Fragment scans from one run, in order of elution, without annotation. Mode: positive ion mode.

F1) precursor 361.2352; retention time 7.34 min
[95.088, 3]; [229.085, 4]; [238.781, 4]; [249.120, 4]; [298.083, 4]; [344.079, 4]; [350.078, 4]; [359.113, 16]; [359.160, 3]; [361.233, 100]

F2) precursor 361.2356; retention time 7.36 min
[163.078, 6]; [209.154, 5]; [251.129, 5]; [252.147, 6]; [258.105, 6]; [298.084, 10]; [326.085, 7]; [359.116, 27]; [359.667, 6]; [361.237, 100]

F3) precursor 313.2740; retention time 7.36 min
[229.086, 100]; [235.063, 21]; [257.082, 31]; [271.093, 31]; [277.075, 23]; [285.120, 24]; [295.094, 35]; [299.118, 34]; [300.069, 26]; [313.276, 93]

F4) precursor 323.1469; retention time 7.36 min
[213.052, 16]; [227.075, 11]; [239.071, 19]; [241.049, 21]; [255.063, 7]; [271.094, 9]; [281.077, 77]; [285.111, 7]; [299.088, 20]; [323.146, 100]

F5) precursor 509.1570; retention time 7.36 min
[195.006, 26]; [249.115, 8]; [251.070, 47]; [265.084, 10]; [269.082, 13]; [281.080, 100]; [299.091, 12]; [371.113, 26]; [507.269, 21]; [507.336, 8]

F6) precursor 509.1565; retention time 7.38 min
[229.089, 12]; [251.069, 87]; [252.069, 30]; [259.101, 8]; [269.076, 9]; [281.077, 100]; [282.086, 19]; [283.229, 9]; [299.090, 34]; [507.326, 9]

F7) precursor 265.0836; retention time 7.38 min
[81.072, 28]; [121.101, 100]; [135.114, 35]; [149.134, 39]; [177.047, 26]; [205.186, 24]; [206.198, 47]; [233.092, 25]; [236.039, 26]; [263.236, 26]

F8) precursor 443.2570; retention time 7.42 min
[83.051, 10]; [98.986, 11]; [137.059, 12]; [155.011, 75]; [157.102, 11]; [183.041, 100]; [261.222, 20]; [357.130, 10]; [403.192, 11]; [427.304, 12]

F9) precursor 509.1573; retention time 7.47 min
[251.070, 47]; [252.066, 9]; [265.083, 8]; [267.099, 7]; [269.075, 10]; [281.078, 100]; [282.082, 15]; [299.089, 15]; [371.114, 7]; [506.228, 9]

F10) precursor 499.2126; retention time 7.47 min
[182.973, 21]; [200.985, 26]; [239.000, 23]; [259.088, 21]; [317.176, 39]; [335.189, 64]; [453.178, 20]; [471.181, 37]; [481.195, 24]; [499.216, 100]

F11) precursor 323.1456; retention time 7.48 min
[183.080, 9]; [242.093, 12]; [271.096, 20]; [281.077, 72]; [282.094, 9]; [285.115, 18]; [290.090, 10]; [297.112, 20]; [299.085, 20]; [323.146, 100]

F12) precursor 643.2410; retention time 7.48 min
[441.190, 24]; [453.158, 20]; [481.156, 38]; [500.209, 16]; [541.206, 39]; [569.201, 100]; [570.209, 44]; [571.195, 17]; [641.288, 29]; [643.242, 67]

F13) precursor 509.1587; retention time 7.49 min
[251.068, 57]; [252.075, 9]; [259.097, 6]; [265.082, 7]; [281.078, 100]; [282.079, 6]; [299.093, 23]; [312.289, 18]; [371.112, 18]; [507.235, 8]

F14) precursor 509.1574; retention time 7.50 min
[251.069, 57]; [252.073, 15]; [265.083, 6]; [269.080, 12]; [281.078, 100]; [282.081, 18]; [299.088, 24]; [322.112, 5]; [371.122, 6]; [507.269, 17]

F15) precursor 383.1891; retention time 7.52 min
[87.078, 13]; [130.099, 7]; [175.119, 100]; [229.081, 5]; [257.079, 11]; [313.144, 21]; [361.203, 7]; [361.702, 6]; [381.209, 6]; [383.189, 40]

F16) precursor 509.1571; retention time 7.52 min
[176.992, 14]; [195.003, 19]; [251.068, 33]; [269.079, 5]; [281.079, 93]; [282.083, 21]; [299.092, 11]; [313.273, 18]; [383.192, 6]; [507.267, 100]

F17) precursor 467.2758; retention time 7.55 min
[98.985, 19]; [119.086, 11]; [155.014, 37]; [313.275, 100]; [314.271, 22]; [329.002, 11]; [335.175, 12]; [351.270, 11]; [446.303, 13]; [465.250, 86]

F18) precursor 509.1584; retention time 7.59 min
[251.068, 42]; [252.071, 10]; [265.082, 17]; [269.078, 10]; [281.081, 100]; [282.084, 18]; [299.089, 22]; [313.275, 25]; [506.248, 8]; [507.270, 22]

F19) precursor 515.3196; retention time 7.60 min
[140.067, 1]; [205.050, 1]; [243.064, 1]; [259.096, 12]; [367.181, 1]; [374.154, 1]; [492.143, 1]; [512.307, 2]; [513.263, 3]; [515.319, 100]

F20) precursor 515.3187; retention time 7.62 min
[203.054, 5]; [229.090, 7]; [247.998, 4]; [252.071, 5]; [259.098, 27]; [260.098, 5]; [347.087, 4]; [382.256, 4]; [513.271, 5]; [515.321, 100]

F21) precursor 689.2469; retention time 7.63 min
[455.171, 16]; [483.167, 20]; [528.157, 12]; [539.194, 20]; [602.240, 26]; [615.212, 20]; [643.206, 100]; [644.206, 69]; [645.206, 31]; [689.252, 21]

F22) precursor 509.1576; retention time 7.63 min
[251.070, 23]; [265.089, 7]; [269.079, 7]; [279.158, 7]; [281.079, 100]; [282.082, 21]; [299.091, 20]; [300.094, 7]; [339.291, 21]; [469.179, 7]

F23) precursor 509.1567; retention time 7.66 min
[251.069, 44]; [252.070, 11]; [265.080, 6]; [267.117, 5]; [281.079, 100]; [282.081, 13]; [299.085, 24]; [300.090, 5]; [339.289, 11]; [340.292, 5]

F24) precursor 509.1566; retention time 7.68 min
[251.069, 55]; [252.069, 11]; [265.081, 7]; [269.073, 9]; [281.078, 100]; [282.079, 16]; [299.090, 23]; [401.129, 5]; [507.175, 7]; [507.319, 6]

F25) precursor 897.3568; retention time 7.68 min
[153.018, 100]; [251.039, 10]; [315.051, 16]; [403.049, 24]; [589.251, 90]; [590.249, 53]; [591.255, 14]; [613.242, 15]; [614.258, 10]; [631.268, 11]

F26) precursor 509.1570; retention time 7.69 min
[251.066, 71]; [252.070, 11]; [265.081, 18]; [269.072, 15]; [280.135, 8]; [281.083, 100]; [282.082, 15]; [299.087, 16]; [413.162, 9]; [496.025, 8]

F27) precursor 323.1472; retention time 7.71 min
[227.072, 10]; [239.066, 12]; [241.049, 17]; [255.067, 15]; [281.080, 100]; [282.087, 11]; [299.066, 10]; [299.092, 19]; [302.085, 10]; [323.147, 84]

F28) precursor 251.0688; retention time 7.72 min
[80.947, 7]; [123.119, 8]; [125.019, 10]; [168.880, 11]; [187.028, 8]; [194.076, 8]; [195.067, 20]; [238.093, 9]; [249.186, 9]; [251.070, 100]

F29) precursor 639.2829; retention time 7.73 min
[407.191, 5]; [449.196, 8]; [450.204, 9]; [521.219, 6]; [523.227, 4]; [551.222, 7]; [565.242, 8]; [566.248, 8]; [624.259, 25]; [639.282, 100]

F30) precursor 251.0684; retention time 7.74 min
[79.054, 8]; [83.089, 13]; [93.067, 12]; [165.018, 8]; [175.151, 12]; [211.039, 8]; [215.065, 11]; [229.115, 8]; [240.146, 9]; [251.068, 100]

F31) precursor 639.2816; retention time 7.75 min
[345.236, 8]; [411.107, 12]; [450.201, 7]; [450.227, 7]; [549.246, 8]; [566.246, 7]; [624.250, 8]; [636.217, 11]; [637.220, 7]; [639.279, 100]

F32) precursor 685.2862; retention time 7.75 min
[445.202, 17]; [464.196, 16]; [562.224, 16]; [607.210, 44]; [636.229, 24]; [653.272, 25]; [667.272, 24]; [668.251, 16]; [683.296, 23]; [685.288, 100]

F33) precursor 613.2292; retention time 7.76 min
[399.148, 10]; [400.157, 9]; [442.159, 13]; [495.161, 10]; [539.193, 52]; [540.197, 25]; [585.236, 100]; [586.236, 30]; [587.242, 21]; [613.231, 87]

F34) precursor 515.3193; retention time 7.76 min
[205.090, 2]; [213.068, 2]; [217.083, 2]; [229.046, 2]; [229.095, 2]; [243.105, 3]; [259.098, 13]; [327.168, 2]; [513.239, 3]; [515.320, 100]

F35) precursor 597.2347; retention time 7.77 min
[229.086, 22]; [288.207, 20]; [327.233, 29]; [452.227, 18]; [463.222, 20]; [475.217, 26]; [507.238, 18]; [526.254, 31]; [595.266, 23]; [597.231, 100]

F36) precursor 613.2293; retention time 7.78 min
[400.152, 6]; [413.158, 7]; [442.161, 7]; [481.148, 8]; [539.195, 40]; [540.197, 15]; [585.235, 63]; [586.238, 27]; [587.237, 14]; [613.230, 100]

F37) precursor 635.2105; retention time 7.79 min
[151.071, 10]; [239.146, 9]; [277.157, 11]; [320.099, 11]; [367.284, 9]; [411.100, 9]; [510.666, 10]; [607.242, 11]; [633.351, 9]; [635.210, 100]

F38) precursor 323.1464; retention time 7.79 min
[183.079, 17]; [213.050, 9]; [239.069, 13]; [241.046, 8]; [281.076, 87]; [282.084, 30]; [290.083, 8]; [297.110, 21]; [299.086, 12]; [323.145, 100]

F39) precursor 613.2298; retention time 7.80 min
[539.195, 40]; [540.194, 16]; [557.205, 15]; [585.240, 59]; [586.238, 31]; [587.220, 13]; [588.240, 17]; [610.274, 20]; [611.285, 100]; [613.231, 69]

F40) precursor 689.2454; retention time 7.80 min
[414.168, 22]; [429.193, 26]; [483.162, 19]; [558.236, 25]; [585.231, 29]; [586.238, 19]; [602.234, 65]; [603.237, 18]; [646.258, 17]; [689.246, 100]

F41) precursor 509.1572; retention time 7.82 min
[155.014, 12]; [173.024, 8]; [247.058, 11]; [251.070, 47]; [252.071, 14]; [265.252, 8]; [281.080, 83]; [339.290, 100]; [340.295, 16]; [475.283, 9]

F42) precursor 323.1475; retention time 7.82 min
[185.061, 11]; [213.059, 14]; [239.068, 22]; [241.050, 18]; [253.089, 13]; [281.079, 89]; [290.078, 14]; [297.115, 13]; [299.092, 22]; [323.145, 100]

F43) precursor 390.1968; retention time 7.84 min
[130.098, 21]; [175.120, 100]; [220.105, 10]; [341.072, 11]; [347.250, 10]; [349.144, 33]; [350.138, 10]; [359.069, 16]; [368.197, 16]; [390.196, 36]

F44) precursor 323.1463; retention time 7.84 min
[183.081, 12]; [185.060, 16]; [211.074, 14]; [239.067, 18]; [255.066, 14]; [281.078, 60]; [282.083, 20]; [297.118, 16]; [299.085, 14]; [323.147, 100]

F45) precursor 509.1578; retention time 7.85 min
[155.007, 12]; [251.068, 39]; [252.074, 8]; [281.077, 63]; [299.095, 17]; [339.288, 100]; [340.298, 20]; [455.226, 8]; [475.287, 13]; [507.253, 7]

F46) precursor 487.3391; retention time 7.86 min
[213.057, 4]; [227.073, 4]; [229.087, 13]; [237.119, 4]; [259.022, 5]; [259.094, 24]; [260.095, 9]; [318.075, 4]; [457.781, 4]; [487.337, 100]

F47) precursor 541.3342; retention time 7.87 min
[281.079, 69]; [282.081, 14]; [299.094, 17]; [331.048, 3]; [541.334, 100]

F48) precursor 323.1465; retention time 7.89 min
[165.069, 12]; [227.068, 13]; [239.072, 26]; [259.096, 13]; [272.073, 16]; [281.081, 79]; [282.078, 18]; [285.110, 11]; [299.089, 18]; [323.148, 100]

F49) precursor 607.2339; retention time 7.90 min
[90.979, 6]; [281.076, 7]; [345.238, 6]; [346.245, 6]; [349.143, 100]; [350.144, 25]; [351.152, 5]; [547.230, 5]; [561.266, 5]; [605.248, 5]

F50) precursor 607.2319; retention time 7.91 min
[281.074, 5]; [345.242, 11]; [349.142, 100]; [350.148, 26]; [351.149, 9]; [378.247, 5]; [592.255, 5]

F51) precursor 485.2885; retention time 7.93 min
[213.056, 7]; [228.075, 6]; [229.088, 6]; [243.103, 9]; [259.095, 27]; [321.241, 15]; [322.239, 5]; [323.096, 6]; [357.147, 9]; [485.287, 100]

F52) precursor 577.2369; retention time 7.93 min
[243.172, 12]; [319.225, 19]; [321.146, 16]; [321.251, 14]; [345.242, 29]; [349.140, 100]; [350.142, 21]; [351.148, 18]; [472.167, 13]; [577.245, 95]

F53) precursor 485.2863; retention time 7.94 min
[213.052, 11]; [229.087, 19]; [259.098, 42]; [273.144, 9]; [321.247, 11]; [363.183, 10]; [476.140, 12]; [483.252, 18]; [483.353, 10]; [485.289, 100]

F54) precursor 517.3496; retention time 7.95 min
[203.018, 3]; [217.048, 4]; [259.098, 23]; [290.077, 3]; [350.035, 4]; [394.074, 4]; [475.030, 4]; [475.281, 4]; [515.332, 5]; [517.349, 100]

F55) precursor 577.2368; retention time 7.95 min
[251.063, 10]; [281.081, 7]; [319.224, 12]; [321.144, 11]; [347.249, 10]; [349.139, 94]; [350.138, 18]; [547.201, 7]; [575.218, 7]; [577.242, 100]

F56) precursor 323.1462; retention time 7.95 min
[213.053, 10]; [241.050, 14]; [253.080, 10]; [259.098, 9]; [281.079, 76]; [282.075, 30]; [290.079, 11]; [297.109, 15]; [299.082, 12]; [323.148, 100]

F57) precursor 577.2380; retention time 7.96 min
[109.097, 6]; [147.044, 6]; [319.222, 6]; [321.145, 7]; [349.141, 60]; [350.145, 19]; [537.249, 13]; [538.256, 12]; [575.381, 7]; [577.240, 100]

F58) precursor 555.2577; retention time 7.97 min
[93.071, 18]; [151.044, 13]; [165.057, 100]; [265.071, 25]; [327.166, 19]; [361.095, 16]; [396.987, 13]; [403.139, 89]; [404.143, 24]; [555.252, 25]

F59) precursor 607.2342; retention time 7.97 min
[81.033, 6]; [243.169, 6]; [290.100, 6]; [349.141, 100]; [350.143, 36]; [351.153, 5]; [382.261, 5]; [519.174, 6]; [604.241, 20]; [605.249, 11]

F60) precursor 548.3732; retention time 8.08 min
[164.961, 31]; [200.981, 25]; [245.120, 25]; [319.196, 25]; [337.206, 29]; [372.242, 82]; [372.751, 59]; [373.248, 25]; [373.745, 26]; [501.229, 100]

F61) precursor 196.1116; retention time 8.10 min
[131.002, 35]; [134.019, 35]; [143.023, 31]; [149.008, 44]; [161.034, 67]; [170.044, 100]; [179.047, 25]; [179.107, 38]; [182.052, 71]; [193.057, 37]

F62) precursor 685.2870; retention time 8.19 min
[493.217, 10]; [516.218, 20]; [517.216, 16]; [535.223, 12]; [579.219, 11]; [591.262, 62]; [592.260, 27]; [623.289, 32]; [624.293, 15]; [685.290, 100]

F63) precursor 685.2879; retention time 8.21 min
[493.227, 15]; [516.224, 13]; [591.262, 43]; [592.262, 18]; [593.258, 18]; [623.289, 29]; [639.247, 10]; [682.304, 12]; [683.294, 12]; [685.290, 100]

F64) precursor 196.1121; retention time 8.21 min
[131.001, 91]; [134.018, 51]; [143.025, 73]; [149.012, 35]; [152.033, 52]; [161.036, 100]; [167.024, 33]; [170.042, 95]; [179.050, 57]; [182.053, 75]

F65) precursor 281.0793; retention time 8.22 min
[79.053, 13]; [81.065, 7]; [104.108, 9]; [151.108, 8]; [192.928, 10]; [221.054, 9]; [269.047, 9]; [279.117, 8]; [279.164, 7]; [281.080, 100]

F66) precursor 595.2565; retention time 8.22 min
[349.144, 6]; [449.193, 7]; [462.201, 9]; [463.221, 8]; [477.268, 6]; [551.266, 100]; [552.271, 39]; [553.279, 9]; [593.228, 6]; [595.259, 48]

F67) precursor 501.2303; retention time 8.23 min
[118.919, 11]; [136.934, 11]; [200.986, 11]; [243.101, 12]; [257.007, 9]; [259.096, 23]; [319.192, 13]; [337.205, 15]; [473.197, 19]; [501.232, 100]

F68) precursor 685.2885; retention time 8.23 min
[229.096, 39]; [272.049, 34]; [363.291, 83]; [455.222, 41]; [483.146, 35]; [493.222, 34]; [507.244, 30]; [579.255, 30]; [591.259, 35]; [685.295, 100]

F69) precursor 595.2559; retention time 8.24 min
[335.123, 8]; [447.179, 9]; [449.202, 10]; [461.206, 10]; [462.205, 10]; [533.267, 8]; [551.266, 100]; [552.269, 44]; [593.235, 9]; [595.256, 65]

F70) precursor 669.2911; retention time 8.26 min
[133.090, 49]; [177.114, 58]; [345.239, 100]; [501.227, 45]; [503.245, 67]; [547.236, 74]; [591.225, 65]; [623.255, 100]; [624.247, 80]; [669.292, 89]

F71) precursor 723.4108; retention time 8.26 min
[100.112, 8]; [120.082, 21]; [146.061, 6]; [183.046, 6]; [222.222, 77]; [223.227, 10]; [236.110, 11]; [277.234, 7]; [570.263, 13]; [723.414, 100]

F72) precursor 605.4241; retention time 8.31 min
[81.031, 1]; [165.053, 2]; [243.172, 2]; [281.076, 2]; [345.239, 7]; [349.142, 14]; [350.147, 4]; [519.224, 2]; [579.268, 1]; [605.424, 100]

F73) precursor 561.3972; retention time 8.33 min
[193.121, 2]; [321.147, 2]; [325.171, 3]; [331.250, 2]; [422.248, 2]; [446.216, 2]; [447.073, 2]; [547.235, 6]; [548.245, 4]; [561.397, 100]

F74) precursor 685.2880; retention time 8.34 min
[458.204, 18]; [493.225, 14]; [563.231, 90]; [564.237, 38]; [591.229, 31]; [591.265, 24]; [637.266, 82]; [638.278, 23]; [683.307, 100]; [685.295, 33]

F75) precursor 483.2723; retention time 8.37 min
[175.148, 3]; [251.069, 3]; [252.074, 3]; [259.095, 7]; [267.056, 2]; [319.223, 8]; [320.230, 5]; [481.238, 7]; [481.365, 3]; [483.273, 100]

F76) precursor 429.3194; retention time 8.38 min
[109.101, 12]; [193.240, 8]; [205.208, 8]; [252.079, 8]; [333.145, 7]; [335.245, 7]; [345.167, 8]; [413.295, 10]; [427.321, 7]; [429.324, 100]

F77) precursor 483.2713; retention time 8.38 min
[93.073, 1]; [187.034, 2]; [229.085, 2]; [245.118, 2]; [252.070, 2]; [259.096, 5]; [319.222, 7]; [480.255, 2]; [481.234, 7]; [483.272, 100]

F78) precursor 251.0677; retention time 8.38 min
[81.068, 9]; [123.079, 5]; [163.092, 9]; [165.152, 9]; [195.070, 10]; [195.985, 6]; [221.034, 10]; [227.093, 9]; [251.070, 100]

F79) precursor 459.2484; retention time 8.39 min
[95.084, 10]; [147.044, 17]; [165.057, 8]; [183.041, 8]; [215.179, 11]; [229.082, 19]; [251.202, 17]; [279.232, 13]; [337.278, 12]; [459.246, 100]

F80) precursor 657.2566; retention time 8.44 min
[396.289, 67]; [403.190, 52]; [418.273, 27]; [441.189, 41]; [569.237, 42]; [597.236, 94]; [598.248, 41]; [654.298, 100]; [655.307, 65]; [657.261, 81]

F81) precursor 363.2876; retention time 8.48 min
[112.991, 8]; [177.041, 15]; [187.073, 9]; [243.115, 8]; [251.978, 8]; [262.299, 10]; [265.082, 8]; [303.125, 12]; [361.236, 12]; [363.289, 100]

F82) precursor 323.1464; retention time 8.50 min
[213.053, 32]; [239.070, 26]; [241.045, 19]; [255.067, 32]; [271.100, 20]; [281.077, 100]; [282.077, 21]; [297.111, 31]; [299.092, 15]; [323.147, 70]

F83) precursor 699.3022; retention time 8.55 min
[433.199, 13]; [493.220, 14]; [516.215, 19]; [517.221, 11]; [574.254, 12]; [579.222, 16]; [591.260, 39]; [592.264, 23]; [637.298, 22]; [699.302, 100]

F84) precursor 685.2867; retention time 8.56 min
[436.219, 9]; [437.234, 10]; [482.234, 9]; [510.226, 7]; [518.192, 6]; [526.229, 6]; [541.239, 9]; [569.239, 18]; [597.225, 8]; [685.287, 100]

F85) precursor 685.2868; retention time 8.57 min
[445.198, 19]; [460.219, 22]; [519.236, 19]; [547.232, 44]; [591.220, 28]; [592.229, 26]; [637.266, 35]; [638.269, 19]; [683.304, 33]; [685.286, 100]

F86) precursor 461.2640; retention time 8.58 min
[85.100, 10]; [121.064, 9]; [148.996, 43]; [183.039, 9]; [229.087, 16]; [313.275, 23]; [314.277, 11]; [337.274, 12]; [445.332, 13]; [461.269, 100]

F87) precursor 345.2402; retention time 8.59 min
[81.033, 13]; [123.111, 7]; [125.057, 17]; [164.960, 7]; [189.055, 10]; [203.182, 8]; [243.172, 25]; [284.073, 7]; [287.228, 7]; [345.242, 100]

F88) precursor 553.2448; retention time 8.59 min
[327.161, 8]; [393.207, 16]; [401.132, 9]; [423.184, 11]; [437.194, 21]; [438.199, 9]; [483.243, 9]; [525.251, 22]; [526.258, 15]; [553.245, 100]

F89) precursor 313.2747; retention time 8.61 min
[85.100, 17]; [95.084, 16]; [149.021, 12]; [205.157, 12]; [229.089, 20]; [246.992, 16]; [257.079, 16]; [298.097, 15]; [311.147, 12]; [313.276, 100]

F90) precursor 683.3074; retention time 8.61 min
[241.144, 89]; [459.220, 43]; [460.228, 62]; [476.224, 60]; [509.219, 46]; [547.233, 64]; [591.228, 93]; [592.226, 43]; [609.273, 58]; [637.264, 100]

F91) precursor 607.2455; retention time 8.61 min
[244.174, 11]; [281.080, 11]; [349.142, 100]; [350.145, 17]; [377.267, 54]; [433.206, 13]; [446.212, 12]; [475.214, 10]; [519.240, 16]; [547.241, 19]

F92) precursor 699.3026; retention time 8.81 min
[259.098, 16]; [313.276, 14]; [317.174, 17]; [335.192, 14]; [377.267, 13]; [559.233, 17]; [591.256, 53]; [592.267, 29]; [611.245, 20]; [699.305, 100]

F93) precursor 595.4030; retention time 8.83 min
[317.178, 100]; [318.183, 35]; [335.189, 77]; [336.193, 16]

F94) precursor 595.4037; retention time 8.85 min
[317.178, 100]; [318.181, 20]; [335.188, 74]; [336.194, 19]; [349.141, 4]

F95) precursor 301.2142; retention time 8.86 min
[117.069, 5]; [163.074, 5]; [175.039, 12]; [176.048, 4]; [189.063, 4]; [199.145, 4]; [250.159, 7]; [263.121, 6]; [290.144, 6]; [301.216, 100]

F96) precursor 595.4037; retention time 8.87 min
[171.117, 10]; [287.069, 5]; [317.180, 100]; [318.182, 27]; [319.189, 5]; [327.254, 6]; [335.191, 89]; [336.194, 34]; [337.200, 8]; [350.146, 7]

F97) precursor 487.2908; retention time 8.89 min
[148.997, 100]; [229.049, 24]; [259.095, 37]; [263.048, 33]; [319.107, 58]; [339.289, 27]; [375.178, 44]; [376.179, 33]; [431.241, 55]; [484.328, 23]

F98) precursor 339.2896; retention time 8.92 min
[81.072, 11]; [97.064, 15]; [123.116, 11]; [135.118, 13]; [169.052, 9]; [190.088, 10]; [235.141, 10]; [319.691, 13]; [333.074, 13]; [339.291, 100]

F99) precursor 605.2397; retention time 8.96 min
[81.030, 13]; [345.240, 19]; [349.139, 62]; [401.124, 37]; [445.199, 13]; [474.238, 12]; [501.227, 33]; [531.240, 15]; [547.231, 18]; [605.242, 100]

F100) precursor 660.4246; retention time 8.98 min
[109.099, 14]; [133.101, 19]; [173.094, 12]; [177.164, 12]; [197.140, 15]; [401.131, 14]; [403.180, 13]; [432.289, 45]; [645.306, 12]; [660.428, 100]

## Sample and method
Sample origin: Citrus sinensis
Acquired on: maXis 4G
Preparation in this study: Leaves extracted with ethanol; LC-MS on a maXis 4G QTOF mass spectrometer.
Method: maXis 4G LC-MS
Material: leaf
Extract: ethanol
Data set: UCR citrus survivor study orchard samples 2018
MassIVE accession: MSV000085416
